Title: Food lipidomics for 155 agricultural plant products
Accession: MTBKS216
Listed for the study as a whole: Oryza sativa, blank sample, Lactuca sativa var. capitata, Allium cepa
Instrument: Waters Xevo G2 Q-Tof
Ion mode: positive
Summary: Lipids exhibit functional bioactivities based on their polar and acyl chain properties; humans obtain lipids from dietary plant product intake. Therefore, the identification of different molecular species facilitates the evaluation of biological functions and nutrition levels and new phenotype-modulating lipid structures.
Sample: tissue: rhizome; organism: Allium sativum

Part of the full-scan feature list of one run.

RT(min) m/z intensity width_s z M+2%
4.98 149.9289 1.0e3 3 - -
4.98 784.6041 1.1e3 2 - -
4.99 845.6066 1.3e3 4 - -
4.99 783.5695 1.5e3 15 - -
5.00 844.6093 2.3e3 5 - -
5.01 845.5952 1.4e3 1 - -
5.05 845.6122 1.2e3 4 - -
5.06 610.5410 9.2e4 5 1 11
5.06 663.4540 4.1e4 5 1 10
5.06 313.2734 1.1e4 5 1 -
5.06 680.4803 9.2e3 3 1 12
5.06 721.5072 8.5e3 5 - -
5.06 652.5856 7.3e3 7 - -
5.06 337.2722 6.8e3 7 1 -
5.06 722.5170 6.5e3 6 1 -
5.06 1208.0142 2.8e3 5 1 -
5.06 708.5130 2.4e3 6 1 -
5.06 263.2376 1.5e3 4 - -
5.06 680.5843 1.4e3 7 - -
5.06 750.5270 1.4e3 3 - -
5.08 615.4962 1.1e4 6 1 10
5.08 638.5735 4.8e3 7 1 -
5.08 593.5138 4.8e3 6 1 11
5.08 624.5574 4.0e3 8 1 -
5.08 631.4772 2.2e3 6 1 23
5.08 714.5091 1.4e3 10 - -
5.10 759.5741 2.2e3 20 - -
5.10 651.5673 1.8e3 9 - -
5.10 654.5989 1.0e3 8 - -
5.13 575.5040 1.3e4 8 1 10
5.13 565.5670 1.1e4 5 1 7
5.13 641.5123 2.0e3 6 1 -
5.13 391.2823 1.1e3 12 - -
5.13 619.5288 9.7e2 5 - -
5.16 636.5570 1.7e4 6 1 -
5.16 623.6160 1.3e3 6 - -
5.18 678.6064 1.8e3 5 1 -
5.18 664.5821 1.0e3 5 1 -
5.19 784.5786 1.2e3 10 - -
5.20 601.5168 2.1e3 9 1 14
5.20 638.5536 1.0e3 2 - -
5.20 812.6663 9.7e2 2 - -
5.21 858.6241 2.8e3 9 1 -
5.21 678.5969 1.6e3 3 - -
5.21 894.5499 1.4e3 2 - -
5.24 893.5431 3.1e3 5 1 -
5.24 892.5373 2.4e3 5 - -
5.24 391.2857 1.4e3 5 - -
5.24 676.5523 1.3e3 2 - -
5.25 662.5828 9.9e2 4 - -
5.27 760.5820 1.2e3 7 - -
5.28 638.5651 9.6e2 2 - -
5.29 391.2800 9.4e2 3 - -
5.30 625.5695 1.3e3 2 - -
5.30 147.9317 1.2e3 3 - -
5.31 624.5581 3.7e3 4 - -
5.31 188.9565 1.2e3 2 - -
5.32 625.5569 1.5e3 4 1 -
5.34 170.1298 1.1e3 21 - -
5.34 147.9312 9.8e2 13 - -
5.35 624.5749 1.0e3 2 - -
5.35 149.9314 1.0e3 4 - -
5.36 612.5612 1.3e3 1 - -
5.38 714.5123 9.6e2 4 - -
5.38 640.5876 9.9e2 3 - -
5.39 391.2839 1.3e3 7 - -
5.39 577.5175 1.2e3 4 - -
5.40 612.5556 7.1e3 4 1 12
5.40 654.6033 1.3e3 5 1 -
5.40 617.5128 1.5e3 4 - -
5.42 188.9602 9.5e2 7 - -
5.42 638.6110 2.0e3 3 - -
5.42 690.5022 9.5e2 3 - -
5.43 638.6031 1.5e3 4 - -
5.43 170.1283 1.1e3 3 1 -
5.43 826.6712 1.6e3 3 - -
5.44 783.5637 1.2e3 4 1 -
5.45 391.2835 1.5e3 14 - -
5.45 783.5752 1.0e3 8 1 -
5.46 872.6417 2.1e3 3 - -
5.46 826.6822 1.3e3 2 - -
5.46 714.5153 1.2e3 2 - -
5.47 170.1277 1.0e3 3 - -
5.47 873.6456 1.0e3 10 - -
5.47 190.9575 9.4e2 15 - -
5.48 1003.7642 1.4e3 3 1 -
5.48 714.5104 9.5e2 7 - -
5.49 188.9583 1.2e3 7 - -
5.49 1002.7551 1.9e3 4 - -
5.49 1019.7761 9.5e2 2 - -
5.52 782.5719 1.3e3 2 - -
5.55 800.6185 3.3e3 6 1 18
5.56 638.5733 3.4e3 4 - -
5.56 782.5695 1.4e3 13 - -
5.56 690.5092 9.8e2 5 1 -
5.57 680.6214 1.1e3 3 - -
5.57 764.6404 1.2e3 5 - -
5.60 640.6301 9.7e2 2 1 -
5.61 594.6083 1.0e3 2 - -
5.61 759.5634 9.7e2 7 - -
5.62 664.5893 9.7e2 5 1 -
5.63 593.6003 3.4e3 3 - -
5.64 593.5953 3.0e3 2 - -
5.67 854.6897 2.0e3 5 1 37
5.67 147.9335 1.2e3 9 - -
5.68 170.1303 9.8e2 5 - -
5.68 652.6250 1.8e3 4 - -
5.69 682.6378 9.6e2 2 - -
5.71 979.7595 1.4e3 4 1 -
5.73 978.7481 1.9e3 5 - -
5.74 978.7651 1.3e3 3 - -
5.76 690.5075 1.1e3 7 - -
5.77 758.5689 2.1e3 10 - -
5.79 814.6327 3.4e3 6 - -
5.80 782.5760 1.0e3 3 - -
5.80 842.6805 2.6e3 4 1 22
5.83 1026.7700 1.6e3 2 1 19
5.83 170.1310 1.1e3 4 - -
5.85 804.6707 1.5e3 3 - -
5.86 1026.8039 1.1e3 2 - -
5.86 814.6191 1.0e3 2 - -
5.87 782.5704 1.4e3 6 - -
5.88 519.2956 6.3e3 4 1 -
5.88 830.6891 1.6e3 4 - -
5.90 517.2963 6.5e3 4 1 -
5.92 667.6536 1.1e3 4 - -
5.92 666.6399 3.1e3 4 - -
5.95 856.7008 2.6e4 5 1 16
5.95 861.6557 3.2e3 6 1 18
5.97 397.3840 1.4e3 4 - -
6.01 758.5662 1.4e3 15 - -
6.02 818.6854 6.2e3 4 1 17
6.02 1002.7748 2.0e3 4 1 33
6.03 823.6457 1.6e3 4 1 -
6.03 188.9580 1.1e3 3 - -
6.03 828.6480 4.2e3 6 1 -
6.04 698.2580 1.2e3 3 - -
6.04 830.6729 9.8e2 2 1 -
6.07 391.2846 1.6e3 47 - -
6.07 190.9570 1.0e3 7 - -
6.11 668.6543 2.4e3 5 1 -
6.12 871.5665 1.5e3 2 1 -
6.12 1054.7967 3.6e3 4 1 -
6.14 871.5759 2.2e3 7 1 22
6.14 1056.7851 1.0e3 4 - -
6.15 835.7111 1.6e3 4 - -
6.16 875.7527 1.5e3 6 1 -
6.16 871.5980 1.2e3 5 - -
6.17 832.7017 4.7e4 5 1 16
6.17 397.3829 7.5e3 6 1 6
6.19 401.2905 2.5e3 6 - -
6.19 874.7473 1.7e3 6 - -
6.19 714.5045 1.0e3 6 - -
6.20 860.7367 1.1e3 8 1 20
6.21 837.6569 4.3e3 8 1 -
6.21 846.7199 9.9e2 7 - -
6.25 858.7179 3.0e3 6 1 -
6.27 863.6763 1.5e3 3 - -
6.31 1030.7927 1.8e3 5 1 -
6.37 1057.8099 1.6e3 1 - -
6.38 1062.7764 1.2e3 2 - -
6.38 170.1312 1.1e3 8 - -
6.39 1056.8076 3.0e3 4 - -
6.41 1061.7545 1.0e3 3 - -
6.42 912.7635 1.1e3 4 - -
6.44 170.1292 9.6e2 5 - -
6.44 1056.8249 1.5e3 2 - -
6.47 647.4632 1.5e3 3 - -
6.47 755.3609 1.7e3 3 - -
6.54 772.2706 9.7e2 4 - -
6.56 169.1365 9.5e2 2 - -
6.57 1034.8144 1.1e3 5 - -
6.59 1037.7660 1.4e3 4 - -
6.59 904.7575 1.3e3 7 - -
6.59 190.9587 1.3e3 6 - -
6.59 170.1298 9.7e2 17 - -
6.59 1032.8038 3.6e3 4 1 -
6.61 904.7464 1.1e3 3 - -
6.66 1058.8251 1.5e3 4 1 -
6.66 147.9320 1.0e3 5 - -
6.67 888.7606 1.9e3 5 1 25
6.72 391.2799 1.3e3 3 - -
6.74 147.9341 9.8e2 3 - -
6.79 391.2842 1.3e3 12 - -
6.81 149.9324 9.8e2 11 - -
6.84 1035.8318 1.3e3 5 - -
6.86 1034.8178 1.9e3 4 - -
6.86 188.9576 9.9e2 5 - -
6.88 1035.8127 1.1e3 2 - -
6.91 886.7577 1.3e3 5 - -
6.95 1468.0082 2.3e3 7 - -
6.97 1466.9917 1.9e3 3 - -
6.97 758.5712 1.1e3 9 - -
7.00 1467.0165 2.2e3 2 - -
7.00 846.2898 1.1e3 2 1 52
7.05 391.2907 1.1e3 3 - -
7.07 170.1301 9.4e2 6 - -
7.10 170.1275 1.5e3 2 - -
7.10 391.2836 1.4e3 9 - -
7.12 812.6564 1.6e3 4 1 -
